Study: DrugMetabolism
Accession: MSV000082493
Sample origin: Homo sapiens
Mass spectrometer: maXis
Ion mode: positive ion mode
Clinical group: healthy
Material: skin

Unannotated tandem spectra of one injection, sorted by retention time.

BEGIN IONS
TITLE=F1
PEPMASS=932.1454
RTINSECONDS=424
206.140 56
273.183 43
389.253 28
505.333 33
797.559 29
929.165 118
929.666 123
930.163 29
930.636 279
932.143 999
END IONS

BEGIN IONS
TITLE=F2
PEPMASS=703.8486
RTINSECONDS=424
115.074 127
117.089 541
137.104 166
166.126 360
175.131 500
233.170 289
283.262 166
291.217 183
292.222 127
365.138 999
END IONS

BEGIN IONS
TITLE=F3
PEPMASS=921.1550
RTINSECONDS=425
117.086 855
175.130 561
186.122 474
233.177 629
244.164 635
273.186 748
302.208 827
679.455 615
917.120 999
917.621 632
END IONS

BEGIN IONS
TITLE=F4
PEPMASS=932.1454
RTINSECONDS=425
186.125 77
221.139 27
505.336 35
621.415 47
737.523 27
929.164 113
929.657 87
930.156 89
930.642 127
932.144 999
END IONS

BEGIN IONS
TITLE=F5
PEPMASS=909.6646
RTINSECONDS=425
117.088 999
137.104 307
157.119 320
159.136 336
175.132 735
195.148 333
204.151 401
233.173 718
262.195 418
291.222 313
END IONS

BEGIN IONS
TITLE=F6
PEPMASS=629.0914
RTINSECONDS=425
115.071 190
186.122 286
243.167 108
273.177 105
305.881 175
329.182 123
351.205 123
357.207 222
419.266 123
629.092 999
END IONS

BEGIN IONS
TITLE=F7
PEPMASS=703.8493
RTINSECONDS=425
99.077 245
108.084 445
115.069 208
117.086 389
166.125 354
175.132 631
233.175 480
283.262 312
365.136 999
366.147 208
END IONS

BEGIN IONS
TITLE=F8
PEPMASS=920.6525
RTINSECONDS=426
101.093 591
175.133 643
186.124 759
215.146 876
273.185 553
302.209 645
331.226 600
679.465 524
916.619 576
917.116 999
END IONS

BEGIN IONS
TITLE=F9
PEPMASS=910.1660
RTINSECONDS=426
99.076 314
101.092 371
117.087 661
137.106 267
159.137 210
175.130 999
233.173 797
262.194 426
291.216 241
349.256 270
END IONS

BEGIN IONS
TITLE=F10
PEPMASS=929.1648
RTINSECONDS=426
87.039 468
157.122 368
186.121 463
273.188 431
389.244 463
505.340 573
621.416 410
737.486 725
795.540 379
929.163 999
END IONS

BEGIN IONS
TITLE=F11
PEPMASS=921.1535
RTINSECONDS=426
117.087 870
157.117 658
175.130 854
215.145 999
244.163 576
273.183 909
302.208 639
331.227 576
447.300 570
917.121 666
END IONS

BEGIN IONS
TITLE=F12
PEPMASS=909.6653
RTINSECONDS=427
87.038 307
117.088 644
137.104 731
159.133 301
175.130 999
204.153 526
233.177 457
262.200 427
291.222 600
349.265 483
END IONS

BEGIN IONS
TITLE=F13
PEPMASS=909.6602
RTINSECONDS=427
115.071 481
117.085 858
137.105 431
159.134 493
166.126 373
175.130 780
233.172 999
262.194 385
291.215 719
320.238 417
END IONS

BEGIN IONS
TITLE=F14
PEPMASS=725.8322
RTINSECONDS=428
117.087 100
175.130 156
233.172 97
497.330 100
607.390 101
608.396 97
663.462 176
664.458 164
723.577 84
725.831 999
END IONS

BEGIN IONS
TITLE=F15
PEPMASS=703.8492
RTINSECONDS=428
99.077 260
108.083 444
117.088 762
166.126 300
175.132 999
176.132 280
204.148 232
233.173 492
291.219 340
365.135 956
END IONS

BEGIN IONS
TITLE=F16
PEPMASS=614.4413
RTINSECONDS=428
81.026 438
108.082 720
117.087 999
166.127 732
175.132 807
195.803 506
215.148 571
233.175 478
447.297 512
505.331 354
END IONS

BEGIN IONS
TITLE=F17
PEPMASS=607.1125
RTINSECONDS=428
83.080 222
87.040 380
99.077 259
101.093 230
108.082 633
117.088 593
137.105 369
175.130 999
176.133 219
233.176 607
END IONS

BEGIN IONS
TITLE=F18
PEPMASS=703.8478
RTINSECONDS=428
99.077 208
108.082 344
115.074 233
117.088 999
157.120 370
166.125 257
175.132 740
233.177 467
291.216 201
365.135 827
END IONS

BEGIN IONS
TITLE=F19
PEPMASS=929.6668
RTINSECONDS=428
175.130 357
389.250 205
505.340 290
563.379 282
621.420 377
679.459 236
680.463 258
737.503 326
853.583 362
929.672 999
END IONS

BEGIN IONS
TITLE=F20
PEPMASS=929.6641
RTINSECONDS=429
115.072 123
157.102 119
175.130 142
233.173 175
505.333 130
621.418 120
679.462 142
737.491 121
795.543 154
929.665 999
END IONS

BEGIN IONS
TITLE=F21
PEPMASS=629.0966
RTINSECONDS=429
99.078 82
155.074 74
213.120 62
290.163 65
306.204 56
387.222 58
415.239 64
625.549 67
627.438 58
629.092 999
END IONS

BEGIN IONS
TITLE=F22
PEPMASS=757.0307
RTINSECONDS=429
115.074 97
437.287 112
679.457 99
753.552 97
753.598 95
753.828 112
754.559 308
755.053 108
755.495 131
757.029 999
END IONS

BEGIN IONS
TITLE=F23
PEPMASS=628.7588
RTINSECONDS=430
117.087 71
175.128 85
203.091 82
215.141 61
267.180 74
290.156 59
525.344 114
525.819 58
621.414 82
628.758 999
END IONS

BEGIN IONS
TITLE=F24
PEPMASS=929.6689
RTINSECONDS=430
117.088 188
244.166 216
447.293 331
563.376 274
564.381 174
621.414 286
679.454 263
737.508 276
795.542 216
929.666 999
END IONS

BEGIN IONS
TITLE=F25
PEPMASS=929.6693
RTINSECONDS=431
447.287 219
563.376 260
621.412 254
679.451 197
737.505 342
796.541 191
853.592 254
911.635 199
927.181 189
929.664 999
END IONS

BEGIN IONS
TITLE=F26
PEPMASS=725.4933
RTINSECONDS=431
117.089 165
157.120 131
175.091 75
175.130 139
233.112 90
389.254 83
551.326 87
663.446 118
664.454 147
725.495 999
END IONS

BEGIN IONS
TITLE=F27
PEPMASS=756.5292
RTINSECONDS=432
81.026 42
115.108 60
173.156 42
214.157 50
359.257 38
467.312 40
752.606 44
754.059 111
754.556 75
756.528 999
END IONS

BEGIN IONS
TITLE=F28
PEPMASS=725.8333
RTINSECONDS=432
117.090 142
157.121 89
175.131 81
233.173 133
409.269 101
496.329 133
607.391 100
663.456 175
724.189 92
725.829 999
END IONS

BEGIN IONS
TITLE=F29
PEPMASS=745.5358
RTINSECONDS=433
115.072 309
115.107 608
137.102 185
173.153 999
175.133 532
214.151 844
231.193 240
243.177 281
272.196 258
301.218 203
END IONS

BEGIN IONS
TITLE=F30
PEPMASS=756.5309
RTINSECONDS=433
117.088 39
175.135 30
214.153 68
233.176 38
445.235 32
639.418 33
753.633 34
754.050 140
754.549 75
756.528 999
END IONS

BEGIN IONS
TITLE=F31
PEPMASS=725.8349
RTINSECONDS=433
108.080 160
117.087 200
157.101 102
175.130 121
233.176 111
495.272 98
607.388 117
663.450 109
679.458 102
725.830 999
END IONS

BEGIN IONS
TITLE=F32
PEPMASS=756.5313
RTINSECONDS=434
115.109 67
117.086 52
173.147 53
175.131 57
445.235 71
446.239 34
753.584 38
754.053 102
754.551 122
756.529 999
END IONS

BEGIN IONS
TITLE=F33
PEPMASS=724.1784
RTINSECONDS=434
117.086 418
157.120 449
175.133 706
244.169 347
329.183 359
380.253 394
551.323 406
607.400 390
663.453 999
679.467 460
END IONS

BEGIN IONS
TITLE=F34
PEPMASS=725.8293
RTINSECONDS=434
99.078 77
108.083 72
115.072 123
117.087 135
175.132 167
233.174 90
389.267 69
663.448 163
664.465 75
725.830 999
END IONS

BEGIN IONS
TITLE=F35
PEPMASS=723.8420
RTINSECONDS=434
99.076 536
117.088 692
157.120 520
175.130 999
193.772 728
233.167 463
302.207 463
554.368 500
663.454 796
664.449 562
END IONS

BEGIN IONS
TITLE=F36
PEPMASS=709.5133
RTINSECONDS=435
108.082 313
117.087 214
137.105 221
166.124 264
175.132 211
186.122 165
215.148 219
365.135 999
366.149 173
707.577 262
END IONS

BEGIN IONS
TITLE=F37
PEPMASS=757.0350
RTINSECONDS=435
115.109 49
173.152 138
175.129 51
283.262 64
725.841 67
738.143 53
754.555 86
754.605 72
755.037 97
757.027 999
END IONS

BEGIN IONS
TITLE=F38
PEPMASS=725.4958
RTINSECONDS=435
108.084 103
117.087 178
175.133 107
233.174 89
291.216 91
663.462 117
664.445 90
679.453 82
723.840 211
725.496 999
END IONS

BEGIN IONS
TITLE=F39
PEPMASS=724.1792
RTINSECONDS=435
115.074 592
117.090 999
175.127 458
186.124 554
233.169 585
286.858 604
467.312 579
551.336 541
663.453 980
664.463 611
END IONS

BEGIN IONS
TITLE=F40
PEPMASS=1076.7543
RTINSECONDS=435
231.769 40
302.213 48
693.975 59
730.144 42
795.550 41
912.611 43
944.986 41
1074.255 155
1074.776 160
1076.750 999
END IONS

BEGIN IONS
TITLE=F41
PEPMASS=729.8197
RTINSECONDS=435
115.070 77
679.465 82
725.498 94
725.829 463
726.167 999
726.500 499
726.832 317
727.175 128
727.594 87
729.814 142
END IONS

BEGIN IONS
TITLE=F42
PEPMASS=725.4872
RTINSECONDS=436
87.038 66
99.078 86
117.086 141
175.129 187
233.174 122
389.256 81
663.453 66
664.460 68
723.847 134
725.496 999
END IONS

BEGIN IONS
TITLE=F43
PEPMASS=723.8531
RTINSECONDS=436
117.090 484
157.120 497
175.132 564
195.153 340
495.274 372
496.328 354
621.422 363
663.448 999
664.470 350
723.842 399
END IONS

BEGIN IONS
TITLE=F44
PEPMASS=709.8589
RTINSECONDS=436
99.076 247
117.087 444
166.127 269
175.131 366
186.121 262
215.148 300
233.172 344
365.135 999
366.138 353
707.579 391
END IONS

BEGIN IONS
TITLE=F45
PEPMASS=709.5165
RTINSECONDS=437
99.077 287
117.087 516
137.104 458
175.131 357
215.147 337
224.169 282
233.174 464
365.137 999
366.138 344
707.579 398
END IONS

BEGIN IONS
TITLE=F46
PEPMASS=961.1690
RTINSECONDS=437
79.049 69
233.174 74
447.302 59
879.106 71
883.118 68
958.192 152
959.193 91
959.592 96
959.653 514
961.168 999
END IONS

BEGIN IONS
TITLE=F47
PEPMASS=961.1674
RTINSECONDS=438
186.119 65
215.141 60
679.456 56
795.550 84
957.657 72
958.181 172
958.685 121
959.201 60
959.661 254
961.165 999
END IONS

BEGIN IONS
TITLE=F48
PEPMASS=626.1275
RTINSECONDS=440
108.082 61
117.086 81
137.105 31
175.131 69
245.938 35
540.004 51
541.011 75
622.027 121
623.031 999
624.036 195
END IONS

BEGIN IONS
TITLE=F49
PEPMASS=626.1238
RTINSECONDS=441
99.080 41
108.083 92
117.089 42
175.132 83
246.923 39
478.992 45
541.016 86
622.030 122
623.031 999
624.032 206
END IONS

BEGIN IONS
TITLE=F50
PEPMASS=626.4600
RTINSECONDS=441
99.078 45
108.081 52
117.086 156
137.105 66
175.131 156
233.172 65
541.021 45
622.028 56
623.033 999
624.033 292
END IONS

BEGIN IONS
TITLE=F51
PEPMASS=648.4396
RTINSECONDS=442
337.105 999
338.110 75
438.295 38
648.439 389
END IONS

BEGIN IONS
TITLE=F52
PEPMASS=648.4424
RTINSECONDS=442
99.074 32
117.086 47
175.128 40
233.169 34
337.105 999
338.110 153
467.309 37
648.442 583
END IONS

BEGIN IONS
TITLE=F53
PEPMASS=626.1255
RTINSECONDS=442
108.081 52
117.088 106
137.103 87
175.131 77
233.175 91
331.952 47
541.009 77
622.023 71
623.031 999
624.036 171
END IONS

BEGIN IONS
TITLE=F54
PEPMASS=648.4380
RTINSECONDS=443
99.076 57
175.131 40
247.829 42
337.105 999
338.108 171
648.441 699
END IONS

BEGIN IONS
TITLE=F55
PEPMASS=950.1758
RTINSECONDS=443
244.162 597
273.187 999
302.208 682
331.227 637
447.301 700
505.333 840
563.378 591
621.420 630
679.457 627
795.547 801
END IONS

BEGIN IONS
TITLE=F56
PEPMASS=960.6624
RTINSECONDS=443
192.104 16
505.333 19
561.357 25
679.467 23
795.529 18
853.577 19
958.188 46
958.621 28
958.674 60
960.664 999
END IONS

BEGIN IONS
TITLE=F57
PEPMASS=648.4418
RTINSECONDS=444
87.038 33
117.088 44
175.129 33
233.179 33
337.105 999
338.109 102
648.440 741
END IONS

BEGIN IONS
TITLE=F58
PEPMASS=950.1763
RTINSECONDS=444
117.086 582
244.164 763
302.206 646
447.297 534
505.332 559
563.383 688
621.419 999
679.461 607
737.504 610
795.537 610
END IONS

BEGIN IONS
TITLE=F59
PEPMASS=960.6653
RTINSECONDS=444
213.109 15
337.112 21
365.137 13
621.424 21
737.508 26
738.526 15
911.621 15
958.191 64
958.685 61
960.664 999
END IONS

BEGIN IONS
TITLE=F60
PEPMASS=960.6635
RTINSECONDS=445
561.353 13
563.372 27
621.420 28
737.501 17
795.541 15
853.580 27
911.629 16
958.189 51
958.686 47
960.663 999
END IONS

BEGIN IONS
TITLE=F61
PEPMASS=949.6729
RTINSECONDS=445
117.087 989
175.133 588
302.200 655
447.300 719
505.337 672
563.381 648
621.416 782
679.462 775
737.504 772
795.550 999
END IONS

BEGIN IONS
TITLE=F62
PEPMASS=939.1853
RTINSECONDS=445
87.039 417
99.077 368
115.069 278
117.086 449
175.133 999
233.172 605
262.192 284
291.217 570
320.236 350
349.255 376
END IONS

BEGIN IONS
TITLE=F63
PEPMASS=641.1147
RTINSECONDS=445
175.128 391
247.830 999
248.164 407
273.190 407
380.248 475
409.269 475
438.788 448
496.326 434
496.836 399
638.544 426
END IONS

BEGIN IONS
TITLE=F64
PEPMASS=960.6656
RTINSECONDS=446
109.049 17
337.108 20
408.261 17
447.293 19
679.454 24
795.538 21
853.589 16
958.177 47
958.686 53
960.664 999
END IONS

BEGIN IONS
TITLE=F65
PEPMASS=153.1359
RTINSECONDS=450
97.070 25
100.927 16
113.095 15
118.931 13
153.136 999
END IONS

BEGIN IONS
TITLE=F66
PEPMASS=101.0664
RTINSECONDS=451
79.992 79
83.049 82
88.994 91
101.067 999
END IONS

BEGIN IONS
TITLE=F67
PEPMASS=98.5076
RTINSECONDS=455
77.994 87
86.001 147
86.999 999
90.942 251
95.005 71
96.005 742
97.005 156
END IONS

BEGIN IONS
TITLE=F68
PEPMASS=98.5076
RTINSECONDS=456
86.000 315
87.000 813
88.000 78
90.943 329
91.962 54
96.004 999
97.005 152
END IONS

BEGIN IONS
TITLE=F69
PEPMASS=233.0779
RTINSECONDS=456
118.942 62
126.056 82
133.055 72
148.948 72
185.003 62
186.942 110
197.012 113
209.062 113
226.959 103
233.078 999
END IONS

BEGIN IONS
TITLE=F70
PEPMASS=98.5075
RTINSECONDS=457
86.002 36
86.999 999
88.948 42
90.946 78
96.005 653
97.005 237
END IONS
